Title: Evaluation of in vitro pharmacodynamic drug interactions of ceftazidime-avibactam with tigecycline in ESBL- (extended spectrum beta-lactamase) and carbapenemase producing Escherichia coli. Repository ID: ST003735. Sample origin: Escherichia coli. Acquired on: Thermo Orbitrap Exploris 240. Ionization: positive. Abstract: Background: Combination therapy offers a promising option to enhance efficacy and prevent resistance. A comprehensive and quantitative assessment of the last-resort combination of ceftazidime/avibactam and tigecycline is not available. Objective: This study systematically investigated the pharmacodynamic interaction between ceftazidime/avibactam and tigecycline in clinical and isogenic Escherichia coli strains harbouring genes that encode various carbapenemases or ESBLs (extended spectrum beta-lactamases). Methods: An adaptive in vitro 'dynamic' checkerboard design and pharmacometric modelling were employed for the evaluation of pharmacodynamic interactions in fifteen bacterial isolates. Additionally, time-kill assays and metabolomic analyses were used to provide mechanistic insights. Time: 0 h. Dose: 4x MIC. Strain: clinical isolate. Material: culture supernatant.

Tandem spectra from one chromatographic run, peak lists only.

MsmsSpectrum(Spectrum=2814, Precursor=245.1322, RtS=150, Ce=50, peaks=[
    (69.070,40),
    (86.096,999)
])

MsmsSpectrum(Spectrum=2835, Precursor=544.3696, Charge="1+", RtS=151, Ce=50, peaks=[
    (70.065,999),
    (84.866,354),
    (86.096,713),
    (153.940,371),
    (361.992,435),
    (447.929,401),
    (454.183,366)
])

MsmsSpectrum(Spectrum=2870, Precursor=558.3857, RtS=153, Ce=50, peaks=[
    (70.065,999),
    (93.952,130),
    (390.198,139),
    (509.855,168)
])

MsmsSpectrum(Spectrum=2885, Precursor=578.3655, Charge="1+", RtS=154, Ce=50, peaks=[
    (61.691,81),
    (68.397,62),
    (74.216,59),
    (85.043,74),
    (120.081,70),
    (187.708,70),
    (228.409,999),
    (228.439,168),
    (244.031,65),
    (460.630,67)
])

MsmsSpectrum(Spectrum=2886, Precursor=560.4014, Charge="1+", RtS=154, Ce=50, peaks=[
    (70.066,999),
    (95.079,827),
    (250.182,817),
    (324.845,924)
])

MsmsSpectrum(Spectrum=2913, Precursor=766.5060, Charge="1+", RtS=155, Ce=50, peaks=[
    (93.829,104),
    (127.374,105),
    (173.959,89),
    (228.391,165),
    (228.423,999),
    (702.439,104)
])

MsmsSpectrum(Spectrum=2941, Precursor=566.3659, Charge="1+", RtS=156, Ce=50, peaks=[
    (65.246,204),
    (75.849,196),
    (228.399,562),
    (228.430,999),
    (402.514,222)
])

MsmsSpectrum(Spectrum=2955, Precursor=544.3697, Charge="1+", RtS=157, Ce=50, peaks=[
    (70.065,187),
    (137.410,67),
    (141.382,75),
    (187.262,78),
    (223.599,82),
    (228.396,270),
    (228.428,999),
    (294.864,87),
    (416.176,78)
])

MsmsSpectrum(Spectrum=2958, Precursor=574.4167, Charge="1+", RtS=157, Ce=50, peaks=[
    (70.065,645),
    (86.097,999),
    (122.845,526),
    (301.808,523),
    (304.080,509),
    (354.152,644),
    (396.884,631)
])

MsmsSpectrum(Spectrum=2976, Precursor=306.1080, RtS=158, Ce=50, peaks=[
    (60.209,87),
    (60.567,87),
    (80.960,95),
    (90.275,90),
    (92.754,84),
    (95.916,89),
    (139.691,95),
    (146.060,423),
    (228.424,999)
])

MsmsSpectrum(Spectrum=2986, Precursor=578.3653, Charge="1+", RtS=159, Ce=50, peaks=[
    (147.075,122),
    (149.908,152),
    (174.846,113),
    (219.525,107),
    (228.424,999)
])

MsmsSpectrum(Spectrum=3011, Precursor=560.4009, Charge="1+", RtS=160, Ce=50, peaks=[
    (65.090,520),
    (70.065,999),
    (335.933,407)
])

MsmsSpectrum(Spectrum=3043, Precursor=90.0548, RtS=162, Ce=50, peaks=[
    (44.049,999),
    (44.890,38),
    (90.055,51)
])

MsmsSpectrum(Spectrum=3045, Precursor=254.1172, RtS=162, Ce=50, peaks=[
    (70.065,69),
    (71.897,23),
    (86.096,45),
    (89.901,24),
    (110.071,58),
    (111.075,58),
    (125.070,49),
    (146.991,30),
    (152.880,26),
    (195.112,33),
    (208.112,82),
    (209.125,76),
    (210.129,48),
    (254.118,999)
])

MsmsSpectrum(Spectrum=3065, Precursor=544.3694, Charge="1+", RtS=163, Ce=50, peaks=[
    (70.065,999),
    (72.081,468),
    (211.818,361),
    (297.339,406),
    (307.898,461)
])

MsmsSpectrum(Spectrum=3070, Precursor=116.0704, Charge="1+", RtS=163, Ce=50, peaks=[
    (70.065,999),
    (116.071,204)
])

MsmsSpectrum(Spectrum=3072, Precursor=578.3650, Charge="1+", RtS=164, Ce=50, peaks=[
    (86.097,78),
    (91.608,82),
    (97.156,71),
    (104.706,75),
    (109.049,86),
    (228.398,541),
    (228.430,999),
    (240.313,83)
])

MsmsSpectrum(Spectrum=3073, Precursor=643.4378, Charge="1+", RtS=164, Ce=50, peaks=[
    (70.065,999),
    (72.081,230),
    (309.685,205),
    (339.906,205)
])

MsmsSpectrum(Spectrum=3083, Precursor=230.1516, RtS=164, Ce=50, peaks=[
    (70.065,999),
    (71.068,483),
    (72.081,44),
    (86.096,43)
])

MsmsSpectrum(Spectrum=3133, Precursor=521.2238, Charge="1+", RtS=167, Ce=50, peaks=[
    (71.021,72),
    (94.311,84),
    (129.722,92),
    (163.021,76),
    (196.378,71),
    (228.417,999),
    (259.979,77)
])

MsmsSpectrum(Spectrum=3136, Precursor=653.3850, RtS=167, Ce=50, peaks=[
    (70.065,310),
    (71.143,57),
    (73.708,63),
    (79.672,62),
    (165.745,56),
    (228.396,337),
    (228.428,999),
    (521.807,68)
])

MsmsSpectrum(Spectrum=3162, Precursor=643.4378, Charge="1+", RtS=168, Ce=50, peaks=[
    (70.065,506),
    (100.396,92),
    (102.693,104),
    (107.387,108),
    (163.776,115),
    (166.406,97),
    (228.408,999),
    (228.439,226)
])

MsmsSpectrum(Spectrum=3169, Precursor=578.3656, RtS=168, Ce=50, peaks=[
    (86.096,367),
    (167.214,275),
    (228.411,999),
    (331.286,310)
])

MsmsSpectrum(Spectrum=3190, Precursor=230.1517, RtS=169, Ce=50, peaks=[
    (70.065,999),
    (71.068,502),
    (86.096,35)
])

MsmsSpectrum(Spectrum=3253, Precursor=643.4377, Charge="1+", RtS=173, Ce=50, peaks=[
    (70.065,999),
    (81.346,307),
    (85.445,292),
    (118.505,382),
    (180.212,351),
    (228.412,785),
    (521.128,358)
])

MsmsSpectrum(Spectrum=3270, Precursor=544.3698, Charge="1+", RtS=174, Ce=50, peaks=[
    (70.065,999),
    (77.329,340),
    (228.401,594),
    (228.427,814),
    (436.164,344),
    (460.000,338)
])

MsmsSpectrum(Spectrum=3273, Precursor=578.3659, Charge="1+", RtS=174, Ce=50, peaks=[
    (70.065,999),
    (117.099,680),
    (129.853,559),
    (240.886,617)
])

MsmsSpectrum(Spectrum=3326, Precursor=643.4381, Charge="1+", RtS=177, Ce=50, peaks=[
    (70.065,999),
    (133.886,855),
    (283.808,956),
    (424.861,908)
])

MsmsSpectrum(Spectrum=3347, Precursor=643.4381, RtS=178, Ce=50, peaks=[
    (70.065,413),
    (73.203,312),
    (100.375,315),
    (158.594,323),
    (184.166,303),
    (228.401,999),
    (228.434,847),
    (599.820,329)
])

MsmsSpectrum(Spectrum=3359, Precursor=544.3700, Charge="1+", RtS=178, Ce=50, peaks=[
    (70.065,999),
    (91.608,224),
    (94.833,269),
    (111.399,210),
    (141.270,235),
    (228.411,728)
])

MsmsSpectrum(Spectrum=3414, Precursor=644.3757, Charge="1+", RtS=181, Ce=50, peaks=[
    (75.604,475),
    (79.461,433),
    (95.085,474),
    (156.111,427),
    (228.401,915),
    (228.430,999),
    (251.152,623)
])

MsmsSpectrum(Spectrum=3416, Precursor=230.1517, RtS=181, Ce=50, peaks=[
    (70.065,999),
    (71.068,505),
    (86.096,32)
])

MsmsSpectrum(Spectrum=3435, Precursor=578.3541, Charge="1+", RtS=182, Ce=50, peaks=[
    (67.136,85),
    (67.566,71),
    (67.640,92),
    (70.065,117),
    (71.757,87),
    (84.902,87),
    (88.290,77),
    (93.806,100),
    (141.639,75),
    (163.067,91),
    (228.418,999),
    (313.524,80)
])

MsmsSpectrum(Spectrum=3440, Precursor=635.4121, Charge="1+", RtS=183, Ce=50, peaks=[
    (85.089,551),
    (86.097,769),
    (120.080,937),
    (327.102,999),
    (557.507,694)
])

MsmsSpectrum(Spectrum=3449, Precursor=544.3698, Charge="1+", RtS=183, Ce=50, peaks=[
    (59.887,202),
    (70.065,999),
    (201.811,170),
    (437.377,188)
])

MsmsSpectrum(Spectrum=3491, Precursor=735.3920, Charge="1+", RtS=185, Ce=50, peaks=[
    (86.097,104),
    (120.081,999),
    (147.984,96),
    (385.906,109)
])

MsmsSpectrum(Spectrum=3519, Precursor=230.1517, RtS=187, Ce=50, peaks=[
    (70.065,999),
    (71.068,514)
])

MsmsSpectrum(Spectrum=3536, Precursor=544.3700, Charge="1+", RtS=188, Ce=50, peaks=[
    (70.065,999),
    (72.081,384),
    (175.202,200),
    (229.156,285)
])

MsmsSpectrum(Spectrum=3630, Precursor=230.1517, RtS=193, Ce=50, peaks=[
    (70.065,999),
    (71.068,504),
    (86.096,41)
])

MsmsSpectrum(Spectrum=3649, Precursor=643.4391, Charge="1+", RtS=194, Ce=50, peaks=[
    (70.065,192),
    (86.096,205),
    (124.207,164),
    (145.368,151),
    (216.385,181),
    (228.381,300),
    (228.427,999),
    (228.480,248),
    (417.515,150),
    (553.036,132)
])

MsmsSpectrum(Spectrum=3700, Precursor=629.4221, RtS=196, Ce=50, peaks=[
    (70.065,951),
    (104.694,131),
    (169.135,234),
    (181.070,143),
    (228.417,999)
])

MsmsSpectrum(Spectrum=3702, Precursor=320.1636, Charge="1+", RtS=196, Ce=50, peaks=[
    (56.050,472),
    (61.011,999),
    (83.977,297),
    (86.096,998),
    (104.053,604),
    (172.115,863),
    (217.138,543)
])

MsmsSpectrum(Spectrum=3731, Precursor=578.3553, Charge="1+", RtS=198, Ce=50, peaks=[
    (70.065,202),
    (74.279,119),
    (113.867,90),
    (228.417,999),
    (450.996,99)
])

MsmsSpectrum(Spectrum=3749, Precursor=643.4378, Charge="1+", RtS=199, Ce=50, peaks=[
    (70.065,500),
    (72.081,628),
    (86.096,781),
    (116.070,999),
    (252.158,519),
    (452.668,452)
])

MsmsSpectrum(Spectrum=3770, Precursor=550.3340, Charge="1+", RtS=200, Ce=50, peaks=[
    (58.675,159),
    (70.065,103),
    (90.600,123),
    (177.090,116),
    (228.418,999),
    (304.826,112)
])

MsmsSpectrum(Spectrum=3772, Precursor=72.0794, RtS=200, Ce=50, peaks=[
    (55.054,999),
    (57.057,146),
    (72.081,884)
])

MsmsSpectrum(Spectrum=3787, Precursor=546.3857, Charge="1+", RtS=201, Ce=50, peaks=[
    (70.065,74),
    (92.181,67),
    (109.284,61),
    (228.410,999),
    (228.441,115)
])

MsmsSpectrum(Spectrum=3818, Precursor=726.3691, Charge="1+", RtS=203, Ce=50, peaks=[
    (82.089,222),
    (86.097,999),
    (231.170,745),
    (605.576,252)
])

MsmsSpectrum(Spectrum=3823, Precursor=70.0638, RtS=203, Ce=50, peaks=[
    (43.054,11),
    (68.049,10),
    (70.065,999)
])

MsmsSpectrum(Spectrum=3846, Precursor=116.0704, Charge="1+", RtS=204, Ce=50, peaks=[
    (70.065,999),
    (116.070,215)
])

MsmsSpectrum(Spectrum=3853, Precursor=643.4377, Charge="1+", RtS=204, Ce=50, peaks=[
    (68.917,361),
    (70.065,520),
    (71.069,311),
    (72.081,999),
    (86.096,620),
    (116.071,661)
])

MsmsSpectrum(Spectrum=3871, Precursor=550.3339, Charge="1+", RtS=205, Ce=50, peaks=[
    (62.753,435),
    (63.507,406),
    (109.795,420),
    (150.259,394),
    (191.985,463),
    (228.419,999),
    (267.924,376),
    (392.142,406),
    (432.596,447)
])

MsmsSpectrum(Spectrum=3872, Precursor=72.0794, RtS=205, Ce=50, peaks=[
    (55.054,999),
    (57.057,150),
    (72.081,840)
])

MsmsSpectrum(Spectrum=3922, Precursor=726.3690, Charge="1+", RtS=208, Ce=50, peaks=[
    (86.097,741),
    (96.294,280),
    (118.296,222),
    (228.405,999),
    (228.435,565),
    (613.822,335)
])

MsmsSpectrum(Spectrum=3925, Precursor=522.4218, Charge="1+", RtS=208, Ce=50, peaks=[
    (60.081,59),
    (104.107,999)
])

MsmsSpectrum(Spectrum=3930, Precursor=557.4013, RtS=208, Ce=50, peaks=[
    (86.096,225),
    (228.358,164),
    (228.414,999),
    (228.463,285),
    (228.505,164),
    (352.390,161)
])

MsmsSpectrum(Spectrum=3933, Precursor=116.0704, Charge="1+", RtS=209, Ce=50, peaks=[
    (70.065,999),
    (116.071,196)
])

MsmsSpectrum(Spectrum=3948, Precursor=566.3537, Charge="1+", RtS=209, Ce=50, peaks=[
    (228.356,173),
    (228.410,999),
    (228.455,311),
    (326.276,147),
    (441.193,161),
    (516.596,165)
])

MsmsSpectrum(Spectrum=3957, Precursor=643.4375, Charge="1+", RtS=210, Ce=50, peaks=[
    (86.097,739),
    (116.071,731),
    (228.405,999),
    (228.432,955),
    (553.658,648)
])

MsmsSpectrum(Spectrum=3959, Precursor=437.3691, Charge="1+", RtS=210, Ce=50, peaks=[
    (59.085,93),
    (66.798,88),
    (71.978,83),
    (84.239,106),
    (91.328,71),
    (104.107,128),
    (228.417,999),
    (317.446,82)
])

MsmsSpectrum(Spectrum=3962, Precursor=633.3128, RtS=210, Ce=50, peaks=[
    (72.081,999),
    (86.032,402),
    (171.150,511),
    (321.121,388),
    (468.956,349),
    (524.920,415)
])

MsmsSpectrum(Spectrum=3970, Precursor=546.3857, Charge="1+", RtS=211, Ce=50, peaks=[
    (72.081,999),
    (291.915,690),
    (350.416,637),
    (505.321,662)
])

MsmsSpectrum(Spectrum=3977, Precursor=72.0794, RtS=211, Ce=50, peaks=[
    (55.054,999),
    (57.057,157),
    (72.081,812)
])

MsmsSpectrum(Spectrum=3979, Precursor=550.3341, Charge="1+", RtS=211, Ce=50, peaks=[
    (71.449,91),
    (87.333,73),
    (113.808,80),
    (117.437,75),
    (153.381,88),
    (228.417,999),
    (408.996,87)
])

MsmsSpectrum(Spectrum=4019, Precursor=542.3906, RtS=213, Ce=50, peaks=[
    (63.138,66),
    (65.232,67),
    (69.695,64),
    (73.169,78),
    (91.481,63),
    (94.655,78),
    (104.107,999),
    (141.532,70),
    (161.916,73),
    (225.354,71),
    (228.401,549),
    (228.434,533)
])

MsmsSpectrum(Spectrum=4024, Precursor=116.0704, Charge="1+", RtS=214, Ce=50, peaks=[
    (70.065,999),
    (116.071,186)
])

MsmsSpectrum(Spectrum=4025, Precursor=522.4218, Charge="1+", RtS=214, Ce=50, peaks=[
    (60.081,61),
    (104.107,999),
    (228.418,71)
])

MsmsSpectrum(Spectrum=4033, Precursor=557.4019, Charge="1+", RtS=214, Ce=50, peaks=[
    (165.278,452),
    (173.741,454),
    (201.187,472),
    (228.408,999)
])

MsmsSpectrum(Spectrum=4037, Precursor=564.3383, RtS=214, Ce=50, peaks=[
    (70.065,999),
    (196.948,353),
    (283.141,366),
    (300.183,388)
])

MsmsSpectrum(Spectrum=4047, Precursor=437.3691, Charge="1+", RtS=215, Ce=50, peaks=[
    (55.511,147),
    (61.258,217),
    (63.098,180),
    (63.806,170),
    (73.799,160),
    (228.216,158),
    (228.397,369),
    (228.429,999),
    (408.183,183)
])

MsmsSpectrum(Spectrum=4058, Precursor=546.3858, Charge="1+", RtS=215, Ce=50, peaks=[
    (94.250,256),
    (228.424,999)
])

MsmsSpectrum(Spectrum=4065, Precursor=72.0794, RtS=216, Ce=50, peaks=[
    (55.054,999),
    (57.057,147),
    (72.081,839)
])

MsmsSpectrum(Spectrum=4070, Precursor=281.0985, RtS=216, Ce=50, peaks=[
    (86.096,999),
    (125.545,65),
    (133.634,63),
    (134.298,64),
    (228.418,445),
    (259.621,57)
])

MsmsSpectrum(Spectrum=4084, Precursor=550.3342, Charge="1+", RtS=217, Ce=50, peaks=[
    (60.902,135),
    (94.228,124),
    (94.676,140),
    (153.611,147),
    (228.417,999),
    (311.706,140),
    (396.706,144)
])

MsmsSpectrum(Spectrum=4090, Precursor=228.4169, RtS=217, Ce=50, peaks=[
    (70.065,999),
    (211.144,36)
])

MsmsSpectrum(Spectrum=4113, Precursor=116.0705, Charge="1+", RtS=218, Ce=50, peaks=[
    (70.065,999),
    (116.071,191)
])

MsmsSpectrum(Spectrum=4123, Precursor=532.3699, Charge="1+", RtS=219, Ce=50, peaks=[
    (59.552,180),
    (115.013,159),
    (228.405,999),
    (343.571,203)
])

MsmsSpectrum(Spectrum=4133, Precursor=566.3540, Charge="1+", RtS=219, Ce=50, peaks=[
    (228.418,999),
    (228.735,181),
    (268.110,175)
])

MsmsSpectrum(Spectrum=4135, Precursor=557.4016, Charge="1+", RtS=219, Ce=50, peaks=[
    (70.065,601),
    (72.081,688),
    (86.097,999),
    (217.225,354)
])

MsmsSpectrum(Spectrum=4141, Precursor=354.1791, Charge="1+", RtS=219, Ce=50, peaks=[
    (70.323,264),
    (82.723,338),
    (191.210,267),
    (228.418,999)
])

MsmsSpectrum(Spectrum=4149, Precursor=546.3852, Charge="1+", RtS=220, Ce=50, peaks=[
    (172.206,903),
    (306.088,856),
    (448.409,838),
    (528.466,999)
])

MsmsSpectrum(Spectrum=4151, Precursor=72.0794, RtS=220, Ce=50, peaks=[
    (55.054,999),
    (57.057,141),
    (72.081,845)
])

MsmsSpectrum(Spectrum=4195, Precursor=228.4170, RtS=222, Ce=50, peaks=[
    (70.065,999),
    (211.144,41)
])

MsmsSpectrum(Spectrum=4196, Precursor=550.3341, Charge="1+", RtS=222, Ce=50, peaks=[
    (62.986,999),
    (162.160,849),
    (205.041,964),
    (539.593,885)
])

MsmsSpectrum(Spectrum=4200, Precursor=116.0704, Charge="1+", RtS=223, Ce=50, peaks=[
    (70.065,999),
    (116.070,199)
])

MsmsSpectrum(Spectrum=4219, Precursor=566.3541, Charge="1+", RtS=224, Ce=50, peaks=[
    (94.057,347),
    (96.485,352),
    (133.106,360),
    (228.399,740),
    (228.430,999),
    (376.044,311)
])

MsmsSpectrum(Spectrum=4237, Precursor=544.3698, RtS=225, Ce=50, peaks=[
    (60.143,217),
    (70.065,999),
    (89.770,229),
    (140.580,214),
    (224.674,218),
    (228.430,547),
    (232.287,229),
    (323.454,220),
    (404.955,293)
])

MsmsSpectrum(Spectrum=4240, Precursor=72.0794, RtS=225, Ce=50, peaks=[
    (55.054,999),
    (57.057,150),
    (72.081,812)
])

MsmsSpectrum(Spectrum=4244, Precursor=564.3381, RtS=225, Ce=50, peaks=[
    (70.065,999),
    (73.065,526),
    (116.880,514),
    (244.895,472),
    (320.165,518),
    (423.395,498),
    (459.160,580)
])

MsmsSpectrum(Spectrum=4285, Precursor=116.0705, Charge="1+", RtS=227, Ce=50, peaks=[
    (70.065,999),
    (116.071,185)
])

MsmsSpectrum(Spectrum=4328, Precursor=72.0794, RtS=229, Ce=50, peaks=[
    (55.054,999),
    (57.057,158),
    (72.081,794)
])
